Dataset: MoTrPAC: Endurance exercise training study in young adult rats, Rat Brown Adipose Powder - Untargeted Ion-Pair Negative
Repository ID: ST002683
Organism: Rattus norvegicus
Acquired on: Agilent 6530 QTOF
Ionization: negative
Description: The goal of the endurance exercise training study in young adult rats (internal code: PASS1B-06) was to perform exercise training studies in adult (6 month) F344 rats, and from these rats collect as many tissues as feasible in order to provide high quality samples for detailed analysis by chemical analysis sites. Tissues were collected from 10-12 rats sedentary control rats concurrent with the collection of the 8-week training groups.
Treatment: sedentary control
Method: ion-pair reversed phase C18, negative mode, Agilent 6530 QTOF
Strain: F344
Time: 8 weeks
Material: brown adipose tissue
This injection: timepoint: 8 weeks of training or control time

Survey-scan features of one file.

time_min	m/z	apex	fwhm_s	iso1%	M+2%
13.22	593.033	3.6e3	31	-	-
13.22	631.034	3.1e3	19	-	-
13.22	618.032	2.4e3	22	-	-
13.22	584.037	2.3e3	19	-	-
13.24	447.255	3.9e3	4	-	-
13.24	787.042	3.1e3	23	-	-
13.24	573.028	3.0e3	16	-	-
13.24	427.011	2.4e3	35	-	-
13.25	847.050	2.4e3	22	-	-
13.27	673.039	3.4e3	12	-	-
13.27	483.011	2.9e3	33	-	-
13.27	582.026	2.6e3	30	-	-
13.29	537.022	4.7e3	57	-	-
13.29	457.005	2.6e3	24	-	-
13.29	395.003	2.4e3	16	-	-
13.29	469.013	2.4e3	26	-	-
13.30	570.024	2.9e3	51	-	-
13.32	601.322	6.1e3	5	33	-
13.32	653.031	4.1e3	56	-	-
13.32	519.017	3.9e3	25	53	-
13.32	577.026	3.6e3	25	-	-
13.32	771.037	3.5e3	21	-	-
13.32	914.196	3.1e3	5	-	-
13.32	789.034	2.9e3	15	-	-
13.32	779.042	2.9e3	21	-	-
13.32	600.022	2.6e3	11	-	-
13.32	507.020	2.5e3	7	-	-
13.34	309.101	1.3e4	5	-	-
13.34	515.023	3.8e3	63	-	-
13.34	595.032	3.4e3	50	-	-
13.34	612.034	3.1e3	29	-	-
13.34	833.057	3.1e3	44	-	-
13.34	781.042	3.0e3	23	-	-
13.34	831.049	2.7e3	22	-	-
13.34	660.039	2.4e3	29	-	-
13.34	608.031	2.4e3	14	-	-
13.35	613.028	4.1e3	39	-	-
13.35	575.026	3.9e3	56	-	-
13.35	523.010	3.8e3	40	-	-
13.35	803.047	3.6e3	52	-	-
13.35	491.012	3.4e3	52	-	-
13.35	614.031	3.4e3	51	-	-
13.35	527.023	3.4e3	50	-	-
13.35	535.019	2.8e3	7	-	-
13.35	479.012	2.7e3	20	-	-
13.35	62.987	2.6e3	19	-	-
13.35	632.028	2.5e3	25	-	-
13.35	626.040	2.5e3	7	-	-
13.35	666.040	2.4e3	24	-	-
13.35	556.021	2.3e3	23	-	-
13.37	633.030	5.0e3	38	-	-
13.37	707.037	4.5e3	43	-	-
13.37	791.038	3.8e3	22	-	-
13.37	591.034	3.7e3	45	-	-
13.37	805.047	3.6e3	48	-	-
13.37	545.017	3.4e3	14	-	-
13.37	455.009	3.3e3	14	-	-
13.37	553.014	3.3e3	28	-	-
13.37	763.036	3.3e3	28	-	-
13.37	541.011	3.1e3	28	-	-
13.37	628.036	2.9e3	45	-	-
13.37	588.024	2.8e3	29	-	-
13.37	598.035	2.5e3	45	-	-
13.37	552.020	2.5e3	41	-	-
13.37	477.011	2.4e3	32	-	-
13.37	736.050	2.4e3	20	-	-
13.37	453.008	2.4e3	20	-	-
13.37	439.006	2.3e3	26	-	-
13.37	622.039	2.3e3	14	-	-
13.39	755.042	4.0e3	24	-	-
13.39	555.020	3.8e3	65	-	-
13.39	801.050	3.5e3	47	-	-
13.39	837.051	2.9e3	54	-	-
13.39	508.251	2.8e3	4	-	-
13.39	859.051	2.6e3	16	-	-
13.39	650.033	2.5e3	20	-	-
13.39	560.030	2.4e3	15	-	-
13.40	529.020	3.1e3	17	-	-
13.40	471.010	2.9e3	30	-	-
13.40	489.010	2.9e3	11	-	-
13.40	839.048	2.8e3	20	-	-
13.40	879.064	2.5e3	13	-	-
13.42	581.026	4.5e3	38	-	-
13.42	643.031	4.5e3	44	-	-
13.42	693.031	4.4e3	50	-	-
13.42	599.025	4.1e3	53	-	-
13.42	753.043	4.0e3	52	-	-
13.42	717.035	3.7e3	38	-	-
13.42	623.031	3.6e3	20	-	-
13.42	501.009	3.0e3	24	52	-
13.42	634.037	2.7e3	32	-	-
13.42	463.008	2.7e3	8	-	-
13.42	672.041	2.4e3	17	-	-
13.42	853.050	2.3e3	27	-	-
13.44	587.022	4.9e3	48	-	-
13.44	663.028	4.9e3	43	-	-
13.44	629.026	4.8e3	28	-	-
13.44	605.023	4.5e3	35	-	-
13.44	693.038	4.5e3	20	-	-
13.44	645.031	4.3e3	42	66	106
13.44	611.032	4.3e3	33	-	-
13.44	583.028	4.3e3	38	50	-
13.44	639.036	4.1e3	31	-	-
13.44	785.047	4.0e3	39	63	-
13.44	549.025	3.4e3	31	-	-
13.44	704.051	2.6e3	8	-	-
13.44	624.035	2.3e3	18	-	-
13.45	791.047	5.2e3	27	-	-
13.45	705.037	4.8e3	44	-	-
13.45	458.239	4.6e3	5	-	-
13.45	721.039	4.5e3	43	-	-
13.45	631.024	4.5e3	36	-	-
13.45	711.032	4.5e3	9	-	-
13.45	625.033	4.4e3	39	-	-
13.45	641.033	4.2e3	18	-	-
13.45	795.045	4.0e3	39	-	-
13.45	793.047	3.8e3	48	-	-
13.45	589.020	3.5e3	29	-	-
13.45	835.055	3.5e3	17	-	-
13.45	843.053	3.4e3	44	-	-
13.45	815.050	3.2e3	45	-	-
13.45	654.037	3.1e3	31	-	-
13.45	535.012	2.9e3	21	-	-
13.45	638.033	2.5e3	33	-	-
13.45	680.041	2.5e3	21	-	-
13.45	720.048	2.4e3	30	-	-
13.45	854.057	2.3e3	20	-	-
13.47	599.262	1.1e4	5	38	-
13.47	892.212	6.6e3	7	44	-
13.47	555.355	5.8e3	5	39	-
13.47	651.029	5.5e3	40	-	-
13.47	709.035	5.4e3	41	-	-
13.47	747.042	5.3e3	35	50	72
13.47	684.240	5.1e3	5	-	-
13.47	601.026	5.0e3	29	-	-
13.47	723.038	4.8e3	52	58	-
13.47	627.028	4.7e3	41	-	-
13.47	675.036	4.7e3	41	63	-
13.47	579.025	4.5e3	28	-	-
13.47	743.040	4.4e3	51	-	-
13.47	615.029	4.1e3	28	-	-
13.47	567.022	3.9e3	9	-	-
13.47	823.049	3.7e3	44	-	-
13.47	769.217	3.6e3	4	-	-
13.47	549.020	3.6e3	67	-	-
13.47	854.195	3.5e3	5	-	-
13.47	809.044	3.4e3	40	57	-
13.47	939.171	3.2e3	6	-	-
13.47	539.017	3.2e3	21	-	-
13.47	528.067	3.2e3	5	-	-
13.47	849.053	3.1e3	37	48	83
13.47	1024.149	2.9e3	4	-	-
13.47	672.046	2.7e3	20	-	-
13.47	585.331	2.5e3	4	-	-
13.47	859.060	2.4e3	33	-	-
13.47	1109.127	2.4e3	4	-	-
13.49	619.025	5.6e3	39	42	68
13.49	669.026	5.3e3	41	-	-
13.49	691.036	5.1e3	49	-	-
13.49	759.039	4.7e3	50	-	-
13.49	755.049	4.6e3	10	-	-
13.49	657.034	4.6e3	48	59	-
13.49	711.036	4.5e3	49	-	-
13.49	649.024	4.4e3	41	-	-
13.49	635.029	4.2e3	25	59	-
13.49	629.033	4.1e3	22	-	-
13.49	761.041	4.1e3	47	-	-
13.49	799.049	3.8e3	46	-	-
13.49	589.027	3.7e3	18	-	-
13.49	591.020	3.6e3	19	-	-
13.49	811.053	3.5e3	38	-	-
13.49	831.056	3.3e3	22	-	-
13.49	459.203	3.3e3	4	-	-
13.49	817.051	3.2e3	45	-	-
13.49	580.034	2.8e3	28	-	-
13.49	610.040	2.6e3	15	-	-
13.49	594.034	2.5e3	62	-	-
13.49	592.036	2.5e3	38	-	-
13.49	702.047	2.4e3	20	-	-
13.49	867.060	2.3e3	38	-	-
13.49	820.061	2.3e3	4	-	-
13.50	316.921	1.1e4	55	-	-
13.50	773.044	4.7e3	50	54	90
13.50	757.039	4.6e3	42	-	-
13.50	868.065	4.5e3	51	60	-
13.50	703.039	4.2e3	39	-	-
13.50	779.048	3.8e3	33	69	86
13.50	607.032	3.7e3	55	-	-
13.50	573.017	3.6e3	26	-	-
13.50	533.014	3.4e3	18	-	-
13.50	813.047	3.3e3	50	-	-
13.50	825.053	2.8e3	31	-	-
13.50	670.039	2.8e3	41	-	-
13.50	596.032	2.7e3	53	-	-
13.50	839.056	2.5e3	20	60	104
13.50	531.010	2.5e3	23	-	-
13.50	768.055	2.3e3	33	-	-
13.52	597.029	5.6e3	35	50	-
13.52	715.038	5.4e3	37	-	-
13.52	727.032	5.4e3	55	-	-
13.52	661.033	5.2e3	47	-	-
13.52	741.041	5.1e3	33	60	-
13.52	683.032	5.1e3	46	-	-
13.52	637.021	5.1e3	41	-	-
13.52	695.031	4.9e3	52	-	-
13.52	673.027	4.7e3	23	-	-
13.52	737.040	4.4e3	46	-	-
13.52	671.035	4.3e3	45	-	-
13.52	559.019	4.0e3	28	-	-
13.52	280.159	3.2e3	100	-	-
13.52	829.052	3.1e3	29	-	-
13.52	722.047	2.9e3	17	-	-
13.52	588.031	2.8e3	6	-	-
13.52	642.040	2.8e3	56	-	-
13.52	576.029	2.8e3	26	-	-
13.52	855.062	2.6e3	21	-	-
13.52	857.056	2.5e3	23	-	-
13.52	610.034	2.5e3	47	-	-
13.52	734.043	2.5e3	43	-	-
13.54	659.034	5.3e3	45	-	-
13.54	665.034	4.9e3	44	58	-
13.54	699.031	4.4e3	27	51	-
13.54	777.040	4.2e3	51	-	-
13.54	735.042	4.1e3	34	-	-
13.54	783.054	3.6e3	40	-	-
13.54	553.235	3.0e3	6	-	-
13.54	626.034	2.9e3	19	-	-
13.54	698.043	2.8e3	29	-	-
13.54	640.038	2.8e3	14	-	-
13.54	678.041	2.8e3	49	-	-
13.54	744.042	2.7e3	35	-	-
13.54	509.007	2.6e3	11	-	-
13.54	337.133	2.6e3	7	-	-
13.54	818.055	2.5e3	37	-	-
13.55	464.302	9.8e3	5	29	-
13.55	527.297	9.8e3	6	34	-
13.55	679.036	5.1e3	35	54	87
13.55	739.039	4.7e3	46	-	-
13.55	755.044	4.2e3	20	-	-
13.55	685.034	3.8e3	50	-	-
13.55	565.014	3.7e3	17	-	-
13.55	609.024	3.7e3	13	-	-
13.55	821.052	3.2e3	23	-	-
13.55	561.018	3.1e3	13	-	-
13.55	656.048	2.8e3	36	-	-
13.55	674.046	2.7e3	39	-	-
13.55	738.054	2.6e3	16	-	-
13.55	798.048	2.5e3	10	-	-
13.55	493.007	2.3e3	5	-	-
13.57	769.043	4.2e3	41	-	-
13.57	617.025	4.0e3	45	-	-
13.57	585.012	3.6e3	25	-	-
13.57	630.034	3.1e3	22	-	-
13.57	692.040	2.9e3	8	-	-
13.57	696.038	2.8e3	38	-	-
13.57	652.032	2.8e3	35	-	-
13.57	662.033	2.7e3	32	-	-
13.57	754.046	2.7e3	22	-	-
13.57	843.061	2.7e3	13	73	98
13.57	557.014	2.5e3	15	-	-
13.57	794.055	2.4e3	41	-	-
13.57	861.059	2.3e3	33	72	-
13.59	697.035	4.9e3	43	-	-
13.59	713.031	4.7e3	45	-	-
13.59	797.051	3.8e3	45	63	-
13.59	625.025	3.6e3	20	-	-
13.59	635.019	3.5e3	24	-	-
13.59	807.047	3.5e3	44	-	-
13.59	615.019	3.5e3	11	-	-
13.59	639.028	3.4e3	20	-	-
13.59	551.014	3.2e3	22	-	-
13.59	616.033	3.1e3	42	-	-
13.59	708.045	2.8e3	25	-	-
13.59	762.051	2.7e3	19	-	-
13.59	590.032	2.3e3	22	-	-
13.60	510.130	1.4e4	4	-	-
13.60	532.113	9.2e3	5	22	-
13.60	702.061	7.4e3	5	-	-
13.60	787.048	7.1e3	8	36	62
13.60	617.088	6.3e3	6	-	-
13.60	677.032	5.7e3	47	-	-
13.60	765.041	4.5e3	45	-	-
13.60	751.042	4.2e3	46	74	-
13.60	667.032	4.1e3	38	-	-
13.60	767.045	4.1e3	53	-	-
13.60	621.021	3.4e3	26	-	-
13.60	819.050	3.4e3	47	-	-
13.60	872.029	3.3e3	4	-	-
13.60	957.008	3.3e3	4	-	-
13.60	827.048	3.0e3	41	-	-
13.60	694.040	2.9e3	20	-	-
13.60	648.037	2.9e3	6	-	-
13.60	728.037	2.8e3	31	-	-
13.60	760.043	2.7e3	37	-	-
13.60	684.041	2.6e3	41	-	-
13.60	847.062	2.4e3	29	70	-
13.62	701.031	5.3e3	43	-	-
13.62	655.030	5.0e3	46	-	-
13.62	725.037	4.6e3	46	-	-
13.62	776.050	2.8e3	26	-	-
13.62	718.043	2.6e3	14	-	-
13.62	598.029	2.5e3	5	-	-
13.62	688.045	2.5e3	10	-	-
13.64	911.764	9.5e3	46	-	-
13.64	729.037	5.0e3	37	-	-
13.64	745.035	4.7e3	42	-	-
13.64	689.036	4.6e3	52	-	-
13.64	771.045	4.5e3	30	-	-
13.64	704.055	3.1e3	5	-	-
13.64	712.043	3.0e3	44	-	-
13.64	740.044	2.9e3	40	-	-
13.64	607.015	2.9e3	16	-	-
13.64	628.030	2.7e3	8	-	-
13.64	525.013	2.7e3	14	-	-
13.64	826.035	2.5e3	26	-	-
13.64	770.051	2.4e3	40	-	-
13.65	445.199	1.3e4	5	26	-
13.65	473.268	7.1e3	7	31	-
13.65	428.276	4.9e3	6	-	-
13.65	719.037	4.7e3	34	-	-
13.65	731.035	4.5e3	48	-	-
13.65	710.043	3.3e3	43	-	-
13.65	706.048	2.8e3	13	-	-
13.65	788.045	2.6e3	22	-	-
13.65	545.009	2.5e3	14	-	-
13.67	430.292	4.2e3	7	-	-
13.67	601.016	3.7e3	18	41	-
13.67	742.043	3.4e3	33	-	-
13.67	513.008	2.7e3	23	-	-
13.67	754.052	2.4e3	18	-	-
13.68	741.809	1.2e4	76	-	-
13.68	826.787	1.1e4	56	-	-
13.68	996.742	9.1e3	53	-	-
13.68	362.159	8.2e3	5	-	-
13.68	733.039	5.2e3	43	-	-
13.68	359.185	5.1e3	5	-	-
13.68	706.040	3.4e3	40	-	-
13.68	849.068	2.6e3	6	-	-
13.68	690.043	2.5e3	43	-	-
13.68	772.053	2.5e3	24	-	-
13.68	788.058	2.4e3	20	-	-
13.70	571.854	1.4e4	71	-	-
13.70	561.012	2.7e3	16	-	-
13.70	730.038	2.4e3	18	-	-
13.70	758.048	2.4e3	30	-	-
13.70	812.039	2.4e3	9	-	-
13.72	1081.719	7.0e3	53	-	-
13.72	1166.697	6.2e3	50	-	-
13.72	609.016	3.8e3	14	-	-
13.72	623.012	3.7e3	16	-	-
13.72	500.250	2.6e3	4	-	-
13.72	730.049	2.6e3	26	-	-
13.72	553.003	2.4e3	9	-	-
13.72	474.998	2.4e3	6	-	-
13.73	656.831	1.3e4	70	-	-
13.73	687.028	4.7e3	38	-	-
13.73	726.044	3.4e3	36	-	-
13.73	1123.000	3.1e3	32	-	-
13.73	756.042	2.7e3	19	-	-
13.73	591.012	2.4e3	12	-	-
13.75	537.343	1.2e4	6	34	-
13.75	473.219	1.0e4	14	37	-
13.75	699.026	2.8e3	13	-	-
13.75	746.043	2.7e3	30	-	-
13.75	722.043	2.7e3	16	-	-
13.75	498.930	2.4e3	4	-	-
13.75	804.055	2.4e3	35	-	-
13.75	648.023	2.4e3	12	-	-
13.75	790.051	2.4e3	39	-	-
13.77	486.876	1.2e4	68	-	-
13.77	401.899	1.1e4	75	-	-
13.77	644.031	2.9e3	9	-	-
13.77	792.050	2.5e3	31	-	-
13.77	728.036	2.4e3	13	-	-
13.78	555.250	1.0e4	4	22	-
13.78	838.543	1.0e4	6	48	-
13.78	525.343	7.9e3	4	34	-
13.78	515.314	6.3e3	5	-	-
13.78	796.496	6.0e3	6	49	-
13.78	621.362	5.4e3	5	-	-
13.78	141.017	4.2e3	9	-	-
13.78	782.481	3.8e3	5	71	-
13.78	716.039	2.6e3	16	-	-
13.78	721.038	2.6e3	15	-	-
13.78	766.050	2.4e3	40	-	-
13.80	231.943	6.0e3	79	-	-
13.80	579.252	4.4e3	4	-	-
13.80	63.993	4.2e3	29	-	-
13.80	641.019	3.2e3	9	-	-
13.80	712.411	2.7e3	6	-	-
13.82	964.268	5.1e3	6	44	-
13.82	323.187	3.4e3	4	-	-
13.82	587.008	3.1e3	8	-	-
13.82	627.019	2.4e3	7	-	-
13.83	558.327	2.7e3	6	-	-
13.83	525.271	2.3e3	4	-	-
13.85	498.290	7.0e3	5	-	-
13.85	988.269	6.9e3	6	48	-
13.85	1010.248	2.5e3	5	-	-
13.87	911.762	9.2e3	9	-	-
